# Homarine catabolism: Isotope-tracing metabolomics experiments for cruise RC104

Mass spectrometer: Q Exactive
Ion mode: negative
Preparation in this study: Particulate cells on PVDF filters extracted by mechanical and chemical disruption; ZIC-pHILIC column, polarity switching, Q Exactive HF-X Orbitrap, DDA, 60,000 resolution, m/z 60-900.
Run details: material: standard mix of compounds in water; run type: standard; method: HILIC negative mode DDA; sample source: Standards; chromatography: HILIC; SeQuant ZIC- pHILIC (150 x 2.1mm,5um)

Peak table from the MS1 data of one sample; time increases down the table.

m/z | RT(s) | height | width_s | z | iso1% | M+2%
227.2011 | 999 | 1.2e4 | 16 | - | - | -
121.0282 | 1000 | 3.0e4 | 5 | - | - | -
61.0019 | 1000 | 2.1e4 | 24 | - | - | -
193.9723 | 1000 | 1.3e4 | 20 | - | - | -
157.0104 | 1000 | 1.3e4 | 11 | - | - | -
93.0000 | 1000 | 1.2e4 | 12 | - | - | -
146.0349 | 1001 | 3.1e4 | 21 | - | - | -
120.0191 | 1001 | 1.9e4 | 28 | - | - | -
183.0668 | 1001 | 1.6e4 | 36 | - | - | -
203.0570 | 1001 | 1.0e4 | 17 | - | - | -
90.0084 | 1003 | 4.9e4 | 26 | - | - | -
93.0081 | 1003 | 4.6e4 | 26 | - | - | -
186.0777 | 1003 | 4.1e4 | 20 | - | - | -
160.0506 | 1003 | 3.6e4 | 26 | - | - | -
119.0238 | 1003 | 3.3e4 | 34 | - | - | -
172.0619 | 1003 | 3.2e4 | 22 | - | - | -
173.0459 | 1003 | 3.2e4 | 23 | - | - | -
116.0241 | 1003 | 3.0e4 | 7 | - | - | -
161.0459 | 1003 | 2.9e4 | 22 | - | - | -
198.0779 | 1003 | 2.5e4 | 41 | - | - | -
178.0612 | 1003 | 2.2e4 | 6 | - | - | -
158.0462 | 1003 | 1.8e4 | 60 | - | - | -
135.0665 | 1003 | 1.7e4 | 36 | - | - | -
185.0825 | 1003 | 1.6e4 | 36 | - | - | -
204.0882 | 1003 | 1.6e4 | 41 | - | - | -
132.0192 | 1003 | 1.3e4 | 44 | - | - | -
61.0256 | 1003 | 1.3e4 | 13 | - | - | -
158.0350 | 1003 | 1.2e4 | 22 | - | - | -
159.0302 | 1003 | 1.2e4 | 16 | - | - | -
201.0724 | 1004 | 1.7e4 | 32 | - | - | -
237.1239 | 1004 | 1.7e4 | 33 | - | - | -
117.0445 | 1004 | 1.4e4 | 40 | - | - | -
136.9389 | 1004 | 1.1e4 | 52 | - | - | -
158.0073 | 1005 | 5.7e4 | 384 | - | - | -
182.9548 | 1005 | 1.1e4 | 11 | - | - | -
61.0270 | 1005 | 1.1e4 | 13 | - | - | -
95.9747 | 1005 | 1.0e4 | 29 | - | - | -
66.0084 | 1007 | 5.0e4 | 14 | - | - | -
76.9867 | 1007 | 1.9e4 | 12 | - | - | -
211.9115 | 1007 | 1.8e4 | 34 | - | - | -
